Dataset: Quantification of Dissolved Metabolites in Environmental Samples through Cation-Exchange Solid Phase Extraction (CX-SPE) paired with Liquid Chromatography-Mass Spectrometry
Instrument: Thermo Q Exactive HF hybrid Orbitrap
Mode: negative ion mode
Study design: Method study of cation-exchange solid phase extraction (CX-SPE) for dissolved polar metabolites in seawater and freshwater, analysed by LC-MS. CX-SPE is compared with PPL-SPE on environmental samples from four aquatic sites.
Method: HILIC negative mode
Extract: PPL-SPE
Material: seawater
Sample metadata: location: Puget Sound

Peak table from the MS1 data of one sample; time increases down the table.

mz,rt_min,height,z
61.036,16.32,4.7e4,-
240.999,16.32,4.5e4,-
251.947,16.35,5.6e4,-
114.019,16.36,1.4e5,-
218.105,16.36,4.4e4,-
96.008,16.38,1.1e5,-
127.050,16.38,1.0e5,-
94.040,16.38,4.4e4,-
161.046,16.40,1.7e5,-
119.060,16.40,1.3e5,-
110.043,16.40,1.1e5,-
147.030,16.40,9.1e4,-
218.068,16.40,5.4e4,-
158.054,16.40,4.6e4,-
110.071,16.40,4.4e4,-
144.019,16.40,4.3e4,-
206.163,16.41,5.0e4,-
61.115,16.45,1.4e5,-
164.057,16.48,4.8e4,-
174.966,16.48,4.6e4,-
182.057,16.48,4.2e4,-
61.115,16.53,1.2e5,-
164.065,16.54,4.7e4,-
61.017,16.56,1.2e5,-
211.912,16.56,6.2e4,-
110.939,16.58,4.8e4,-
136.942,16.59,6.1e4,-
207.088,16.59,4.8e4,-
212.019,16.64,6.9e4,-
61.036,16.64,5.5e4,-
61.003,16.66,6.8e4,-
198.954,16.69,6.1e4,-
117.020,16.69,5.3e4,-
227.024,16.71,4.4e4,-
219.088,16.72,5.0e4,-
61.027,16.74,6.2e4,-
252.945,16.74,4.4e4,-
114.935,16.77,9.1e4,-
160.964,16.77,7.4e4,-
212.016,16.77,7.0e4,-
